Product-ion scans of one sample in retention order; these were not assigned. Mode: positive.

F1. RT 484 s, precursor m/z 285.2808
MZ = 83.0506; 95.0902; 99.0814; 109.0997; 243.2317; 269.2342; 283.2338; 285.2814
Relative = 21; 23; 20; 11; 26; 15; 14; 100

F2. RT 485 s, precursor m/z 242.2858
MZ = 170.0330; 205.1914; 242.2867
Relative = 5; 6; 100

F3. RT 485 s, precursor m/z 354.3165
MZ = 95.0861; 121.0522; 190.9630; 231.1809; 231.2130; 251.2717; 265.2586; 279.3012; 293.2839; 297.2850; 301.2570; 301.2971; 307.2661; 313.3142; 331.2960; 332.3047; 349.3275; 354.3175
Relative = 17; 15; 20; 15; 11; 14; 15; 19; 14; 14; 10; 18; 46; 18; 20; 14; 15; 100

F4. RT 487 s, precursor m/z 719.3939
MZ = 83.0836; 117.0895; 177.1132; 265.1625; 269.0660; 287.1482; 341.3453; 377.2082; 419.2249; 421.2279; 438.2772; 599.4449; 639.5145; 645.4932; 716.4659; 717.4570; 717.4994; 719.4005
Relative = 7; 10; 11; 7; 6; 13; 9; 8; 7; 7; 8; 9; 7; 6; 6; 9; 18; 100

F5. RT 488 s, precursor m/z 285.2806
MZ = 95.0857; 139.0188; 184.1707; 213.1064; 240.2263; 245.1762; 269.2427; 283.2696
Relative = 98; 100; 89; 54; 68; 96; 74; 72

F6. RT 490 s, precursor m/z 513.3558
MZ = 81.0366; 123.0439; 153.0510; 161.1003; 207.1351; 228.2402; 266.2450; 272.2657; 297.2153; 298.2216; 339.2240; 340.2360; 397.2699; 455.3287; 477.4482; 494.4599; 495.4724; 511.3969
Relative = 25; 30; 19; 21; 19; 17; 18; 17; 100; 39; 34; 20; 21; 24; 29; 50; 25; 27

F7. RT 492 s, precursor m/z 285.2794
MZ = 97.1036; 99.0769; 101.0618; 113.1284; 149.1323; 153.1338; 171.1060; 173.1567; 195.1753; 227.1256; 227.2019; 242.2672; 243.1184; 247.2441; 249.2646; 267.1161; 283.2713; 285.2814
Relative = 3; 2; 2; 2; 2; 2; 3; 4; 2; 3; 2; 1; 2; 2; 2; 2; 2; 100

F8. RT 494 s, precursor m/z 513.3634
MZ = 81.0319; 124.0452; 124.0907; 131.0905; 151.0995; 164.1183; 173.1550; 174.1529; 229.2130; 230.2157; 256.2292; 283.2684; 297.2121; 298.2284; 455.3826; 494.4608; 511.3979; 513.3624
Relative = 14; 12; 12; 11; 12; 12; 13; 11; 25; 12; 14; 15; 26; 14; 12; 33; 23; 100

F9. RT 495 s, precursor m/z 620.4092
MZ = 97.0279; 119.0945; 177.1140; 178.1187; 185.1169; 188.1012; 232.1231; 252.1705; 319.1899; 439.2478; 441.3323; 559.4694; 609.4325; 609.9423; 617.9380; 618.4396; 618.4827; 620.4155
Relative = 3; 2; 7; 2; 2; 8; 2; 3; 2; 2; 2; 2; 3; 2; 12; 6; 3; 100

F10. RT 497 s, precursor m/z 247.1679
MZ = 124.0884; 124.1352; 165.1213
Relative = 100; 7; 18

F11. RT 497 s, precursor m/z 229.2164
MZ = 101.0632; 103.0742; 117.0980; 139.1102; 145.1214; 159.1373; 167.0278; 173.1453; 229.2182
Relative = 18; 12; 2; 16; 9; 13; 6; 9; 100

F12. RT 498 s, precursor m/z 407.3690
MZ = 81.0716; 147.1181; 149.1304; 159.1180; 182.1451; 187.1482; 191.0702; 215.1784; 241.2031; 242.1924; 286.2684; 307.1652; 317.1667; 342.3285; 351.2956; 377.3315; 405.2971; 407.3724
Relative = 12; 13; 22; 18; 14; 14; 13; 24; 25; 15; 14; 11; 12; 12; 12; 12; 13; 100

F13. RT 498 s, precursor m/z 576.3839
MZ = 123.1199; 133.0835; 177.1103; 183.1015; 208.1250; 219.1624; 252.0175; 293.2134; 317.1385; 385.3588; 421.2476; 523.2699; 543.4055; 569.2866; 573.4120; 573.9089; 574.4051; 576.3860
Relative = 5; 12; 18; 5; 5; 5; 4; 5; 6; 5; 5; 5; 5; 5; 14; 8; 12; 100

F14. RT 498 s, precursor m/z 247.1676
MZ = 124.0887; 148.0898; 165.1153; 206.1535; 247.1645
Relative = 100; 24; 18; 14; 65

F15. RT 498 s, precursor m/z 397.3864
MZ = 111.1164; 135.1153; 160.1364; 161.1269; 175.1478; 177.1626; 195.1053; 215.1789; 219.2033; 233.2168; 243.1262; 253.1165; 257.2356; 276.2741; 287.2775; 395.3181; 395.3418; 397.3840
Relative = 20; 7; 7; 12; 11; 8; 8; 14; 6; 6; 12; 6; 8; 11; 7; 7; 7; 100

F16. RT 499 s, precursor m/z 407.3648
MZ = 99.0460; 149.1334; 159.1234; 160.1181; 173.1369; 175.1504; 177.1631; 193.0883; 229.1988; 286.2571; 309.2493; 355.2811; 363.3261; 364.3966; 390.3466; 390.3813; 405.3329; 407.3705
Relative = 28; 27; 39; 26; 29; 24; 30; 22; 31; 21; 20; 20; 20; 19; 25; 20; 31; 100

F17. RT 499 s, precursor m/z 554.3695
MZ = 89.0595; 99.0445; 106.0765; 107.0856; 112.0743; 133.0861; 221.1375; 223.0735; 303.1396; 377.2121; 417.2398; 469.3537; 538.4842; 541.2687; 551.4011; 551.4843; 552.3887; 554.3710
Relative = 14; 7; 7; 6; 7; 13; 12; 6; 8; 8; 6; 8; 12; 7; 7; 7; 11; 100

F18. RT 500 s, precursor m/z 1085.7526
MZ = 244.1117; 251.1133; 269.2512; 289.1487; 351.2552; 420.3492; 474.4315; 489.3058; 492.9832; 506.3559; 539.3398; 563.2889; 567.1190; 614.4042; 914.6877; 949.3735; 956.4385; 1083.6676
Relative = 67; 48; 50; 89; 63; 84; 53; 47; 56; 66; 69; 59; 59; 65; 69; 60; 45; 100

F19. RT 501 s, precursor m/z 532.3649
MZ = 87.0454; 107.0843; 117.0895; 173.1573; 177.1142; 197.0283; 210.1254; 249.1688; 277.1863; 293.2140; 377.2046; 395.7239; 425.3714; 429.0975; 429.3005; 463.2567; 522.3569; 532.3602
Relative = 30; 28; 27; 96; 48; 25; 48; 28; 39; 54; 30; 32; 26; 40; 38; 29; 30; 100

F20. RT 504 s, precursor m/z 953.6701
MZ = 249.0525; 257.1508; 273.1881; 302.3167; 307.1691; 349.0229; 375.1367; 397.3009; 489.3564; 491.3759; 497.3531; 618.4657; 677.3718; 703.4856; 950.6128; 950.7191; 951.6960; 953.6842
Relative = 4; 2; 3; 3; 2; 3; 3; 3; 11; 3; 2; 2; 3; 2; 3; 3; 3; 100

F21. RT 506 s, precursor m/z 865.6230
MZ = 117.0925; 122.0873; 239.2404; 243.1621; 246.0556; 275.1244; 287.1398; 393.1847; 393.2959; 437.1992; 463.2522; 470.3392; 477.3626; 495.3052; 534.3253; 861.6516; 862.6753; 865.6267
Relative = 2; 2; 2; 2; 2; 2; 2; 2; 6; 2; 2; 2; 2; 4; 2; 3; 3; 100

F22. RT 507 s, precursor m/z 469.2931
MZ = 107.0919; 186.0771; 187.0972; 193.1209; 213.1439; 230.1854; 232.2260; 253.2561; 269.2025; 361.1913; 423.3510; 450.4451; 451.3806; 451.4184; 466.3629; 466.5482; 467.5217; 467.5555
Relative = 25; 33; 38; 29; 71; 38; 31; 29; 26; 55; 43; 29; 36; 31; 26; 100; 34; 29

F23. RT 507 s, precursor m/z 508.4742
MZ = 89.0642; 95.0830; 142.9363; 211.1408; 228.2292; 249.2163; 262.2575; 266.2513; 269.2096; 270.2408; 280.2701; 284.2588; 298.2782; 299.2922; 490.4651; 490.5115; 491.4627; 508.4774
Relative = 8; 8; 17; 6; 16; 8; 13; 14; 7; 16; 65; 13; 13; 12; 21; 6; 9; 100

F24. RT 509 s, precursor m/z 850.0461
MZ = 227.9244; 237.9426; 245.9355; 299.9283; 348.9678; 359.9490; 411.9450; 451.9476; 523.9532; 543.9585; 563.9757; 655.9843; 675.9794; 695.9870; 807.9996; 808.9992; 810.0070; 850.0490
Relative = 3; 2; 2; 3; 4; 3; 2; 3; 3; 5; 2; 5; 12; 2; 100; 20; 4; 42

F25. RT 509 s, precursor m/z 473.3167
MZ = 139.1091; 147.1187; 197.1083; 249.0664; 249.1899; 250.0679; 258.2012; 305.1277; 306.1379; 307.1360; 307.2561; 361.1942; 362.1997; 363.1700; 375.2752; 417.2534; 418.2530; 473.3110
Relative = 8; 9; 8; 65; 7; 8; 9; 40; 25; 10; 11; 98; 26; 13; 8; 60; 9; 100

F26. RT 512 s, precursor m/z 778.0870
MZ = 194.1267; 235.9689; 243.2078; 246.9211; 283.2682; 317.9357; 332.2117; 337.2523; 395.2752; 485.3216; 496.3244; 541.9713; 561.9750; 693.9910; 694.9870; 736.0479; 737.0383; 778.0764
Relative = 6; 6; 6; 9; 11; 18; 7; 6; 6; 6; 6; 6; 26; 100; 16; 22; 7; 25

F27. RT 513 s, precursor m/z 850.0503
MZ = 245.9360; 248.9173; 299.9337; 319.9326; 339.9359; 359.9465; 431.9456; 451.9557; 543.9618; 563.9672; 655.9796; 675.9871; 676.9842; 695.9838; 808.0013; 809.0024; 809.9979; 850.0522
Relative = 2; 1; 3; 2; 2; 1; 1; 2; 3; 3; 2; 7; 2; 1; 100; 18; 2; 56

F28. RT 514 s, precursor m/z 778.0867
MZ = 107.0857; 216.9509; 225.9381; 248.9100; 317.9355; 389.9400; 429.9593; 434.9534; 449.9651; 450.9540; 490.3797; 561.9709; 693.9918; 694.9952; 736.0417; 775.5403; 776.5605; 778.0908
Relative = 5; 6; 8; 5; 9; 9; 13; 6; 6; 5; 5; 12; 100; 26; 26; 5; 7; 17

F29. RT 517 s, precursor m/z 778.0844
MZ = 117.0878; 175.1329; 179.1409; 189.1137; 228.9218; 233.1801; 236.9547; 256.9751; 407.9954; 429.9578; 449.9530; 469.9694; 561.9744; 693.9951; 694.9692; 695.0045; 736.0467; 778.0791
Relative = 7; 11; 6; 6; 8; 8; 6; 7; 6; 10; 11; 11; 13; 100; 8; 13; 27; 30

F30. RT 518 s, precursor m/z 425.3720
MZ = 95.0885; 99.0806; 109.1124; 119.0500; 121.1092; 123.1159; 135.1214; 139.1036; 163.1492; 203.1760; 215.1271; 226.2133; 230.2035; 233.1883; 236.1529; 408.3881; 423.3334; 425.3678
Relative = 12; 11; 18; 11; 13; 17; 17; 9; 22; 13; 14; 10; 10; 15; 12; 10; 12; 100

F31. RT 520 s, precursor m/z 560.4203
MZ = 99.0808; 101.0977; 115.0758; 115.1126; 116.1120; 117.0923; 119.0939; 173.1172; 173.1552; 175.1347; 231.1957; 233.1751; 234.1823; 291.2157; 292.2249; 349.2584; 407.3047; 465.3364
Relative = 5; 9; 13; 70; 5; 99; 5; 7; 100; 81; 6; 59; 7; 17; 9; 17; 6; 6

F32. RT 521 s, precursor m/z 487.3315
MZ = 125.0564; 125.0981; 159.1209; 199.1679; 201.1276; 219.1340; 255.2127; 261.1856; 263.0820; 319.1469; 319.2693; 321.2126; 357.3027; 375.2100; 376.2128; 431.2689; 485.2609; 485.3758
Relative = 23; 24; 27; 28; 26; 38; 26; 30; 70; 56; 30; 25; 24; 67; 36; 100; 23; 27

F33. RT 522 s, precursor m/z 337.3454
MZ = 95.0834; 97.1029; 117.0930; 138.1357; 204.1810; 221.1512; 225.1102; 235.1118; 241.2260; 268.1236; 268.2795; 276.3010; 290.2390; 319.3306; 321.1607; 321.3107; 335.2988
Relative = 75; 42; 91; 73; 27; 64; 78; 96; 100; 53; 33; 20; 25; 47; 40; 42; 88

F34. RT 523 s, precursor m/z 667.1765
MZ = 117.0904; 118.0987; 123.1156; 129.0948; 173.1387; 176.1378; 225.0444; 239.0970; 262.1924; 299.0731; 355.0681; 359.0295; 360.0278; 411.3258; 429.0905; 430.0892; 664.4601; 665.5410
Relative = 29; 12; 13; 19; 12; 11; 26; 28; 14; 21; 30; 24; 25; 11; 35; 33; 15; 100

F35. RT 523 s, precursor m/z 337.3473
MZ = 97.1004; 109.1035; 111.0772; 113.1287; 123.1157; 142.1191; 162.0625; 173.1293; 175.1501; 184.1762; 205.1903; 233.2331; 267.2567; 269.1331; 298.3141; 303.3159; 335.2189; 337.3456
Relative = 13; 4; 4; 4; 4; 5; 3; 7; 3; 3; 3; 7; 4; 2; 3; 2; 3; 100

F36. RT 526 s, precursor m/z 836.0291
MZ = 109.1036; 117.0945; 176.1272; 183.1076; 233.1632; 236.9655; 274.9602; 283.2583; 309.9652; 391.9398; 403.9466; 411.9393; 543.9705; 563.9791; 735.4901; 808.0063; 809.0283; 836.0307
Relative = 9; 19; 10; 12; 12; 14; 10; 9; 9; 11; 11; 16; 15; 11; 9; 30; 20; 100

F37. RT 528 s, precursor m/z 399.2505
MZ = 101.0949; 109.1039; 111.0803; 133.0998; 141.1624; 199.0744; 283.2711; 299.1662; 299.2703; 300.1664; 301.8528; 397.2633; 399.2539
Relative = 30; 34; 24; 24; 38; 18; 22; 30; 8; 24; 6; 20; 100

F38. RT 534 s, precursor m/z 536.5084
MZ = 101.0952; 175.1298; 177.1149; 221.1478; 231.1785; 241.2071; 250.2607; 256.2645; 266.2530; 280.2644; 282.3003; 294.2778; 299.2747; 309.1082; 365.1683; 421.2295; 477.2893; 518.4935
Relative = 22; 31; 23; 28; 22; 22; 39; 24; 22; 100; 27; 22; 26; 29; 55; 53; 69; 29

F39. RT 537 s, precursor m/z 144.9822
MZ = 98.0947; 103.9554; 121.9659; 122.9673; 123.9652; 126.0919; 131.9632; 144.9811
Relative = 1; 11; 100; 3; 3; 1; 11; 78

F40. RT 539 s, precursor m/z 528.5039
MZ = 95.0873; 97.0690; 108.0825; 125.0948; 191.1345; 197.1894; 205.1207; 228.2322; 231.2141; 252.2577; 253.2700; 254.2448; 256.2650; 286.2595; 291.2256; 300.3047; 510.4771; 528.5081
Relative = 24; 29; 36; 23; 23; 31; 23; 26; 22; 32; 26; 39; 54; 27; 35; 33; 55; 100

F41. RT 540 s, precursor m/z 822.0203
MZ = 87.0449; 99.0779; 115.0784; 115.1121; 117.0936; 160.1397; 173.1538; 175.1320; 190.1342; 231.1635; 231.1946; 233.1723; 243.1833; 291.2109; 349.2697; 407.3125; 465.3358; 822.0222
Relative = 13; 17; 13; 30; 100; 11; 97; 75; 13; 11; 40; 97; 13; 28; 23; 17; 14; 55

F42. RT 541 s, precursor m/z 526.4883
MZ = 125.1304; 165.1322; 224.2449; 227.2021; 236.2351; 250.2372; 250.2650; 252.2728; 262.2115; 264.2635; 286.2633; 318.2896; 471.3155; 490.4539; 490.4829; 508.4730; 509.4738; 515.1746
Relative = 17; 16; 23; 14; 100; 17; 15; 38; 16; 45; 15; 16; 16; 20; 19; 86; 69; 14

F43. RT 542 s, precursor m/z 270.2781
MZ = 109.1009; 158.1512; 166.0229; 205.2055; 207.0632; 212.1506; 217.1268; 228.2310; 235.1743; 251.2027
Relative = 63; 63; 100; 72; 84; 100; 74; 65; 91; 97

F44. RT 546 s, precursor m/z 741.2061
MZ = 99.0812; 233.1800; 239.1043; 281.0547; 282.0527; 299.0621; 300.0641; 301.0589; 341.0249; 355.0715; 357.0697; 359.0286; 415.0384; 429.0946; 430.0940; 503.1036; 504.1303; 505.0945
Relative = 15; 14; 20; 20; 11; 100; 32; 13; 16; 24; 11; 23; 12; 25; 22; 23; 21; 14

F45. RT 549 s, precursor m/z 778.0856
MZ = 99.0822; 173.9944; 225.1452; 255.2422; 283.2673; 295.2614; 296.2635; 297.9271; 429.9635; 447.9572; 449.9587; 449.9831; 541.9606; 561.9792; 693.9907; 694.9849; 736.0453; 778.0788
Relative = 4; 4; 4; 4; 5; 7; 5; 13; 4; 4; 6; 4; 7; 14; 100; 16; 25; 47

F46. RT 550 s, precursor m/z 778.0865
MZ = 175.1393; 243.9431; 255.2297; 257.1748; 271.1280; 297.9366; 317.9448; 411.3564; 429.9598; 449.9609; 450.9619; 541.9604; 561.9777; 579.9785; 693.9927; 694.9994; 736.0416; 737.0182
Relative = 13; 6; 12; 8; 7; 7; 6; 9; 7; 6; 7; 7; 18; 8; 100; 32; 35; 6

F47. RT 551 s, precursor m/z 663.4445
MZ = 101.0940; 175.1351; 233.1762; 251.0455; 279.1860; 295.1937; 297.2753; 327.0804; 383.1363; 439.2046; 440.2036; 495.2630; 496.2765; 551.3243; 552.3329; 607.3997; 608.3881; 663.4515
Relative = 11; 13; 11; 9; 10; 9; 14; 27; 73; 75; 18; 76; 27; 45; 25; 29; 16; 100

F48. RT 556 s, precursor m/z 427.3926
MZ = 125.0963; 127.0784; 127.1451; 151.1474; 161.1257; 163.1450; 174.1363; 183.0776; 187.1445; 193.1974; 197.1168; 220.2104; 273.2580; 329.2479; 384.0739; 409.3665; 425.3456; 427.3869
Relative = 16; 16; 14; 15; 16; 30; 15; 15; 15; 15; 13; 18; 26; 15; 15; 25; 13; 100

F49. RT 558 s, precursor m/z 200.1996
MZ = 141.0879; 200.2027
Relative = 6; 100

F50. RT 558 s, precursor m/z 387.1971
MZ = 111.1139; 137.1026; 157.0905; 174.9859; 180.1069; 219.0300; 219.1411; 224.0641; 327.0753; 329.1314; 339.3499; 341.1924; 352.2076; 385.2478; 385.2785; 387.1948
Relative = 9; 15; 20; 11; 11; 17; 12; 8; 10; 10; 14; 14; 10; 10; 16; 100

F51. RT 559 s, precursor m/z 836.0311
MZ = 87.0466; 117.0910; 173.1501; 203.1230; 233.1277; 264.1857; 295.2625; 406.3162; 409.9653; 431.9499; 451.9449; 581.4346; 608.3545; 675.9728; 722.6595; 805.9203; 808.0024; 836.0228
Relative = 38; 29; 25; 51; 24; 28; 46; 35; 41; 28; 31; 24; 27; 33; 31; 29; 78; 100

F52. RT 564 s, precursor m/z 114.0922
MZ = 96.0828; 114.0922
Relative = 9; 100

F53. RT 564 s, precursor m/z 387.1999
MZ = 137.1008; 177.0000; 227.0125; 227.1297; 259.2646; 283.1523; 294.1704; 309.2058; 323.1786; 329.2378; 339.3385; 350.2458; 368.2978; 369.3182; 385.2845; 385.3391; 387.2039
Relative = 21; 11; 14; 7; 18; 19; 14; 25; 11; 27; 16; 19; 10; 3; 19; 26; 100

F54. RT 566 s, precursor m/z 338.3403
MZ = 79.0526; 105.0636; 112.0907; 177.1238; 181.1866; 279.1213; 298.2967; 309.2213; 321.3024; 338.3354
Relative = 16; 10; 18; 15; 12; 10; 14; 13; 23; 100

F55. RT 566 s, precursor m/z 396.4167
MZ = 149.1355; 283.1973; 297.2104; 299.1578; 335.2632; 394.2074
Relative = 53; 100; 63; 74; 60; 41

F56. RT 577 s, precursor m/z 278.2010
MZ = 166.0866; 201.0834; 218.1121; 238.2674
Relative = 58; 88; 90; 100

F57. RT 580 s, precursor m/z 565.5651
MZ = 117.0906; 153.0842; 157.0898; 232.0732; 233.1710; 271.2325; 282.2783; 299.3134; 309.3331; 310.3087; 311.3150; 325.2652; 327.2605; 327.3362; 340.3264; 411.3865; 563.3751; 565.5722
Relative = 15; 11; 15; 11; 10; 11; 93; 32; 13; 100; 39; 17; 10; 18; 11; 10; 13; 81

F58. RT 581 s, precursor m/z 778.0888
MZ = 115.0778; 117.0925; 216.9556; 233.1768; 235.1851; 241.2622; 243.9439; 281.2503; 282.2495; 337.9486; 429.9598; 431.9431; 561.9749; 693.9946; 694.9963; 736.0396; 737.0523; 778.0857
Relative = 10; 6; 6; 7; 6; 8; 12; 15; 8; 6; 9; 6; 17; 100; 27; 29; 15; 63

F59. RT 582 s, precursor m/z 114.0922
MZ = 113.0741; 114.0562; 114.0914
Relative = 14; 5; 100

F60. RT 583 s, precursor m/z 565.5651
MZ = 99.0474; 215.1703; 231.1772; 264.2653; 265.2810; 279.2041; 281.3039; 282.1318; 282.2788; 283.2845; 309.3346; 310.3142; 311.3167; 312.3170; 327.3420; 328.3459; 546.4598; 565.5717
Relative = 13; 8; 9; 10; 10; 8; 14; 7; 65; 13; 13; 75; 25; 10; 19; 8; 9; 100

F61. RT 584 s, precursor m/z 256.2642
MZ = 101.0580; 121.1016; 177.1287; 201.1639; 209.1163; 230.2502; 246.9021; 256.2681
Relative = 27; 25; 15; 23; 22; 16; 5; 100

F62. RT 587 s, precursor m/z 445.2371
MZ = 113.0679; 123.0859; 127.1495; 186.0096; 223.0587; 229.1117; 263.2331; 277.1360; 321.1473; 328.1790; 384.3472; 399.2395; 443.2021; 443.2350; 443.3271; 445.2348
Relative = 21; 32; 31; 14; 20; 26; 14; 18; 14; 15; 12; 22; 9; 4; 68; 100

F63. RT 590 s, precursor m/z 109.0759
MZ = 98.9475; 109.0760
Relative = 13; 100

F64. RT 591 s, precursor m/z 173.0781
MZ = 97.0634; 112.0858; 114.0925; 127.1090; 130.0614; 132.0917; 155.0651; 169.9003; 173.0784
Relative = 1; 4; 5; 5; 11; 5; 3; 1; 100

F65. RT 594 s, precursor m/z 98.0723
MZ = 97.0761; 98.0725
Relative = 21; 100

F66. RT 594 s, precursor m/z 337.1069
MZ = 90.9792; 167.0675; 184.8877; 200.9425; 206.1197; 211.9964; 212.0995; 253.1668; 277.1336; 279.1937; 280.1525; 281.1382; 296.2600; 300.8105; 321.2999; 335.2986; 337.1045
Relative = 22; 21; 16; 23; 14; 19; 14; 7; 17; 14; 22; 17; 19; 14; 12; 20; 100

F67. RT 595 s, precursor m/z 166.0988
MZ = 124.0866; 125.0810
Relative = 100; 92

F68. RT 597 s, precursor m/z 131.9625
MZ = 116.9696; 120.9632; 121.9662; 122.9613; 131.9656
Relative = 11; 11; 100; 9; 16

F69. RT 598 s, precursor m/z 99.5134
MZ = 87.0057; 88.0042; 92.9494
Relative = 100; 69; 88

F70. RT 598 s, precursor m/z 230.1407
MZ = 119.9735; 124.0857; 139.1109; 205.9880; 211.1375; 213.0412; 216.1079; 230.1404
Relative = 5; 7; 5; 6; 3; 6; 6; 100

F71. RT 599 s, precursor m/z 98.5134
MZ = 87.0057; 87.0182; 87.0458; 88.0033; 89.0005; 90.9486; 92.9478
Relative = 28; 38; 16; 100; 72; 76; 73

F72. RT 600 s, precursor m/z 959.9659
MZ = 170.9264; 266.9062; 267.9134; 278.9063; 281.8177; 295.8733; 302.9060; 320.8446; 368.8726; 371.8745; 411.2126; 441.1448; 501.0370; 524.6279; 565.9775; 742.7544; 957.9899; 959.9665
Relative = 2; 2; 2; 2; 2; 3; 2; 4; 2; 2; 2; 2; 2; 2; 2; 2; 4; 100

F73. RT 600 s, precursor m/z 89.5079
MZ = 77.9991; 81.9388; 84.9460; 87.0047; 88.0063
Relative = 4; 4; 3; 100; 4

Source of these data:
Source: Homo sapiens
Mass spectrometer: maXis
Preparation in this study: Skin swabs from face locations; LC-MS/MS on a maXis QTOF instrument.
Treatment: Colgate facial cleanser
Material: facial skin swab
Time: day 14, 0 hours after use
Project: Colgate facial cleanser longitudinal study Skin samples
